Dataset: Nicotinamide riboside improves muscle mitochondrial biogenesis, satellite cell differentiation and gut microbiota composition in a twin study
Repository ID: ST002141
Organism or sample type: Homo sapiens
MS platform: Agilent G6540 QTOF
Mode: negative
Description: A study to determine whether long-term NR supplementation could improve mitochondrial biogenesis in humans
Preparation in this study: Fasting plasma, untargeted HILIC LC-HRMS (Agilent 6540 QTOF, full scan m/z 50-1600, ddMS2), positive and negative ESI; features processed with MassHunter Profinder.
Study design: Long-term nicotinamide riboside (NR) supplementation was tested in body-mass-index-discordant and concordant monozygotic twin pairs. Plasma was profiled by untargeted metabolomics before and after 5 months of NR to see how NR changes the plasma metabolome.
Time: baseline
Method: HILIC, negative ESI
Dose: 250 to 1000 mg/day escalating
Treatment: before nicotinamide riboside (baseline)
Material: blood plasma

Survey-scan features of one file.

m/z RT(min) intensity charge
258.999 11.26 1.4e3 -
384.996 11.26 1.4e3 -
668.999 11.26 1.4e3 -
698.999 11.26 1.3e3 -
896.997 11.26 1.1e3 -
410.993 11.27 1.4e3 -
584.991 11.27 1.4e3 -
398.990 11.27 1.3e3 -
1007.007 11.27 1.2e3 -
835.003 11.27 1.1e3 -
328.994 11.27 1.0e3 -
787.009 11.28 1.3e3 -
291.004 11.28 1.3e3 -
879.005 11.28 1.1e3 -
486.996 11.29 1.5e3 -
444.989 11.29 1.5e3 -
839.003 11.29 1.1e3 -
873.005 11.29 1.1e3 -
945.004 11.29 1.1e3 -
342.989 11.30 1.5e3 -
793.001 11.30 1.3e3 -
947.007 11.30 1.1e3 -
723.003 11.30 1.1e3 -
791.009 11.30 1.0e3 -
981.016 11.30 9.5e2 -
697.003 11.31 1.4e3 -
673.000 11.31 1.4e3 -
402.991 11.31 1.4e3 -
298.994 11.31 1.4e3 -
771.005 11.31 1.2e3 -
1015.007 11.31 1.0e3 -
168.990 11.31 1.0e3 -
837.001 11.31 9.4e2 -
542.995 11.32 1.4e3 -
751.003 11.32 1.4e3 -
825.005 11.32 1.4e3 -
610.997 11.32 1.4e3 -
176.998 11.32 1.0e3 -
272.997 11.32 9.9e2 -
661.004 11.33 1.4e3 -
302.990 11.33 1.3e3 -
777.007 11.33 1.3e3 -
845.001 11.33 1.2e3 -
236.981 11.33 1.2e3 -
955.008 11.33 1.2e3 -
957.009 11.33 1.1e3 -
861.001 11.33 1.1e3 -
284.997 11.33 1.1e3 -
769.005 11.33 1.1e3 -
915.008 11.33 1.1e3 -
907.005 11.33 9.7e2 -
656.998 11.34 1.4e3 -
304.994 11.34 1.4e3 -
352.992 11.34 1.2e3 -
889.006 11.34 1.1e3 -
842.992 11.34 1.0e3 -
330.996 11.35 1.4e3 -
821.011 11.35 1.4e3 -
650.996 11.35 1.4e3 -
246.991 11.35 1.1e3 -
719.002 11.37 1.4e3 -
737.002 11.37 1.4e3 -
752.997 11.37 1.3e3 -
869.005 11.37 1.2e3 -
895.002 11.37 1.1e3 -
774.998 11.37 1.0e3 -
992.998 11.37 9.5e2 -
670.998 11.38 1.5e3 -
520.990 11.38 1.4e3 -
577.001 11.38 1.3e3 -
787.000 11.38 1.3e3 -
847.003 11.38 1.2e3 -
715.005 11.38 1.2e3 -
639.004 11.38 1.2e3 -
288.995 11.38 1.2e3 -
829.003 11.38 1.2e3 -
943.004 11.38 1.1e3 -
531.002 11.39 1.4e3 -
677.000 11.39 1.4e3 -
348.996 11.39 1.2e3 -
965.003 11.39 9.7e2 -
847.009 11.39 9.6e2 -
248.996 11.39 9.6e2 -
298.997 11.40 1.3e3 -
254.990 11.40 1.2e3 -
933.008 11.40 1.1e3 -
921.003 11.40 1.0e3 -
320.996 11.41 1.4e3 -
552.993 11.41 1.3e3 -
252.989 11.41 1.1e3 -
212.995 11.41 1.1e3 -
1017.014 11.41 9.8e2 -
380.995 11.42 1.5e3 -
761.003 11.42 1.4e3 -
841.003 11.42 1.1e3 -
903.012 11.42 1.0e3 -
973.007 11.42 9.9e2 -
913.007 11.42 9.8e2 -
560.998 11.43 1.5e3 -
362.992 11.43 1.4e3 -
783.006 11.43 1.3e3 -
738.999 11.43 1.3e3 -
238.996 11.43 1.1e3 -
223.000 11.43 1.1e3 -
182.989 11.43 9.7e2 -
816.997 11.43 9.7e2 -
310.995 11.44 1.3e3 -
1029.010 11.44 1.0e3 -
1025.008 11.44 9.7e2 -
370.998 11.45 1.5e3 -
771.004 11.45 1.2e3 -
835.009 11.45 1.2e3 -
851.003 11.45 1.2e3 -
911.004 11.45 1.1e3 -
234.989 11.45 1.0e3 -
614.996 11.46 1.5e3 -
570.997 11.46 1.5e3 -
336.992 11.46 1.4e3 -
414.995 11.46 1.4e3 -
611.002 11.46 1.4e3 -
981.006 11.46 9.6e2 -
354.992 11.47 1.5e3 -
722.997 11.47 1.2e3 -
865.007 11.47 1.1e3 -
969.000 11.47 1.0e3 -
246.996 11.48 1.2e3 -
282.999 11.48 1.1e3 -
1001.010 11.48 1.1e3 -
884.997 11.48 9.5e2 -
1065.012 11.48 9.4e2 -
366.994 11.49 1.5e3 -
384.991 11.49 1.4e3 -
743.002 11.49 1.4e3 -
987.002 11.49 9.4e2 -
634.991 11.50 1.5e3 -
883.007 11.50 1.4e3 -
558.991 11.50 1.3e3 -
793.008 11.50 1.2e3 -
939.016 11.50 9.7e2 -
705.000 11.51 1.5e3 -
670.995 11.51 1.3e3 -
927.007 11.51 1.2e3 -
1085.007 11.51 9.9e2 -
310.991 11.51 9.7e2 -
913.003 11.51 9.6e2 -
588.992 11.52 1.3e3 -
286.985 11.52 1.2e3 -
737.006 11.52 1.1e3 -
875.006 11.52 1.1e3 -
837.009 11.52 1.1e3 -
944.996 11.52 9.9e2 -
803.005 11.53 1.3e3 -
672.996 11.53 1.2e3 -
302.988 11.53 1.1e3 -
971.008 11.53 9.5e2 -
1003.007 11.53 9.4e2 -
836.999 11.54 1.1e3 -
975.008 11.54 1.0e3 -
362.996 11.55 1.4e3 -
348.993 11.55 1.3e3 -
298.995 11.55 1.3e3 -
931.003 11.55 1.2e3 -
830.999 11.55 1.2e3 -
825.000 11.55 1.2e3 -
192.991 11.55 1.2e3 -
602.997 11.56 1.5e3 -
821.002 11.56 1.2e3 -
853.007 11.56 1.1e3 -
985.009 11.56 9.4e2 -
292.987 11.57 1.5e3 -
578.998 11.57 1.5e3 -
342.993 11.57 1.5e3 -
258.997 11.57 1.4e3 -
328.998 11.57 1.2e3 -
242.989 11.57 1.2e3 -
949.000 11.57 9.4e2 -
689.001 11.58 1.4e3 -
789.003 11.58 1.3e3 -
799.002 11.59 1.3e3 -
632.996 11.59 1.3e3 -
690.999 11.59 1.3e3 -
330.990 11.59 1.2e3 -
891.003 11.59 1.1e3 -
460.995 11.60 1.5e3 -
398.996 11.60 1.4e3 -
651.003 11.60 1.4e3 -
763.008 11.60 1.2e3 -
885.008 11.60 1.1e3 -
304.993 11.60 1.0e3 -
1021.006 11.60 9.4e2 -
492.996 11.61 1.4e3 -
444.995 11.61 1.4e3 -
302.992 11.61 1.1e3 -
272.993 11.61 1.1e3 -
254.988 11.61 1.1e3 -
252.985 11.61 9.7e2 -
266.989 11.61 9.3e2 -
610.996 11.62 1.4e3 -
612.999 11.63 1.5e3 -
334.989 11.63 1.4e3 -
793.002 11.63 1.0e3 -
212.995 11.63 9.6e2 -
384.996 11.64 1.4e3 -
823.004 11.64 1.3e3 -
310.997 11.64 1.1e3 -
913.014 11.64 9.7e2 -
330.995 11.65 1.4e3 -
430.991 11.65 1.2e3 -
284.992 11.65 1.2e3 -
889.001 11.65 1.0e3 -
923.009 11.65 1.0e3 -
410.994 11.66 1.5e3 -
518.993 11.66 1.4e3 -
739.001 11.66 1.3e3 -
364.992 11.66 1.1e3 -
667.000 11.67 1.4e3 -
821.010 11.67 1.2e3 -
895.004 11.67 1.1e3 -
624.999 11.68 1.4e3 -
753.005 11.68 1.2e3 -
238.997 11.68 9.8e2 -
481.000 11.69 1.5e3 -
447.000 11.69 1.3e3 -
499.000 11.70 1.4e3 -
859.011 11.70 1.1e3 -
629.005 11.71 1.3e3 -
883.007 11.71 1.2e3 -
811.010 11.71 1.1e3 -
813.000 11.71 1.1e3 -
278.991 11.72 1.4e3 -
702.998 11.72 1.4e3 -
827.003 11.72 1.2e3 -
607.003 11.72 1.1e3 -
941.006 11.72 1.1e3 -
1047.006 11.72 9.3e2 -
456.996 11.73 1.5e3 -
833.004 11.73 1.2e3 -
260.996 11.73 1.0e3 -
929.005 11.73 1.0e3 -
735.002 11.74 1.4e3 -
813.005 11.74 1.3e3 -
797.011 11.74 1.3e3 -
520.995 11.75 1.5e3 -
364.993 11.75 1.4e3 -
704.996 11.75 1.2e3 -
360.997 11.75 1.1e3 -
236.980 11.75 1.0e3 -
617.003 11.76 1.4e3 -
498.994 11.77 1.5e3 -
302.988 11.77 1.3e3 -
837.005 11.77 1.2e3 -
770.995 11.77 1.1e3 -
937.007 11.77 1.0e3 -
951.004 11.77 1.0e3 -
808.996 11.77 9.6e2 -
670.999 11.78 1.4e3 -
380.999 11.78 1.2e3 -
881.005 11.78 1.2e3 -
831.004 11.78 1.1e3 -
899.006 11.78 1.1e3 -
288.996 11.78 1.0e3 -
266.994 11.78 1.0e3 -
254.991 11.78 9.5e2 -
286.990 11.79 1.4e3 -
316.991 11.79 1.3e3 -
280.990 11.79 1.3e3 -
1023.009 11.79 9.6e2 -
436.997 11.81 1.4e3 -
590.993 11.81 1.4e3 -
250.996 11.81 1.3e3 -
913.004 11.81 1.2e3 -
753.002 11.81 1.1e3 -
278.995 11.81 1.1e3 -
292.988 11.82 1.4e3 -
654.994 11.82 1.1e3 -
980.995 11.82 9.4e2 -
310.994 11.83 1.2e3 -
216.991 11.83 9.5e2 -
945.002 11.83 9.3e2 -
699.001 11.84 1.3e3 -
274.989 11.84 1.3e3 -
905.004 11.84 1.0e3 -
977.005 11.84 9.4e2 -
230.988 11.85 1.5e3 -
909.004 11.85 1.2e3 -
792.993 11.85 1.1e3 -
907.006 11.85 1.0e3 -
975.024 11.85 9.3e2 -
556.993 11.86 1.5e3 -
398.996 11.86 1.5e3 -
480.993 11.86 1.5e3 -
242.988 11.86 9.8e2 -
430.992 11.87 1.4e3 -
845.002 11.87 1.3e3 -
779.003 11.87 1.3e3 -
928.999 11.87 1.1e3 -
915.008 11.87 9.9e2 -
727.002 11.88 1.4e3 -
715.001 11.88 1.4e3 -
560.995 11.88 1.3e3 -
703.002 11.88 1.3e3 -
290.996 11.88 1.3e3 -
835.005 11.88 1.2e3 -
278.989 11.88 1.1e3 -
793.005 11.88 1.1e3 -
593.003 11.89 1.3e3 -
384.998 11.89 1.3e3 -
328.993 11.89 1.2e3 -
933.008 11.89 1.0e3 -
634.992 11.90 1.4e3 -
873.008 11.90 1.3e3 -
812.998 11.90 1.1e3 -
352.990 11.92 1.5e3 -
544.995 11.92 1.5e3 -
647.001 11.92 1.5e3 -
613.000 11.92 1.4e3 -
799.009 11.92 1.3e3 -
745.006 11.92 1.2e3 -
596.996 11.93 1.5e3 -
588.990 11.93 1.2e3 -
883.001 11.93 9.6e2 -
256.986 11.94 1.5e3 -
336.994 11.94 1.4e3 -
609.002 11.94 1.4e3 -
801.004 11.94 1.4e3 -
821.004 11.94 1.1e3 -
783.002 11.95 1.2e3 -
819.011 11.95 1.1e3 -
919.007 11.95 1.0e3 -
380.994 11.96 1.4e3 -
278.992 11.96 1.3e3 -
867.005 11.96 1.0e3 -
1035.005 11.96 1.0e3 -
280.990 11.96 9.8e2 -
430.999 11.97 1.4e3 -
524.998 11.97 1.4e3 -
805.004 11.97 1.4e3 -
545.001 11.97 1.2e3 -
240.992 11.97 1.1e3 -
288.995 11.98 1.4e3 -
901.006 11.98 1.3e3 -
759.014 11.98 1.1e3 -
856.996 11.98 1.0e3 -
556.998 11.99 1.4e3 -
304.996 11.99 1.3e3 -
678.999 11.99 1.3e3 -
789.001 11.99 1.3e3 -
320.998 11.99 1.2e3 -
561.001 11.99 1.2e3 -
254.989 11.99 1.1e3 -
935.007 11.99 1.0e3 -
260.998 11.99 1.0e3 -
676.997 12.00 1.4e3 -
607.003 12.00 1.4e3 -
412.991 12.00 1.4e3 -
883.012 12.00 9.9e2 -
212.996 12.00 9.5e2 -
520.999 12.01 1.4e3 -
597.003 12.01 1.4e3 -
544.993 12.01 1.4e3 -
593.000 12.01 1.3e3 -
252.989 12.01 1.0e3 -
628.999 12.02 1.5e3 -
701.007 12.02 1.4e3 -
274.992 12.02 1.2e3 -
803.002 12.02 1.2e3 -
897.010 12.02 9.7e2 -
250.993 12.03 1.5e3 -
510.998 12.03 1.4e3 -
236.980 12.03 1.3e3 -
432.993 12.04 1.4e3 -
811.010 12.04 1.2e3 -
702.997 12.04 1.1e3 -
999.001 12.04 9.9e2 -
879.015 12.04 9.6e2 -
723.004 12.05 1.3e3 -
609.001 12.05 1.2e3 -
825.003 12.05 1.1e3 -
224.996 12.05 1.0e3 -
638.998 12.06 1.4e3 -
262.994 12.06 1.2e3 -
734.998 12.06 1.2e3 -
739.005 12.06 1.2e3 -
904.999 12.06 1.2e3 -
278.988 12.07 1.3e3 -
246.995 12.07 1.3e3 -
286.982 12.07 1.3e3 -
380.992 12.07 1.2e3 -
889.007 12.07 1.1e3 -
282.997 12.08 1.2e3 -
855.015 12.08 9.7e2 -
438.992 12.09 1.5e3 -
720.995 12.09 9.7e2 -
310.995 12.10 1.3e3 -
741.003 12.10 1.1e3 -
737.000 12.11 1.3e3 -
603.001 12.11 1.3e3 -
666.998 12.11 1.3e3 -
352.991 12.11 1.2e3 -
859.005 12.11 1.2e3 -
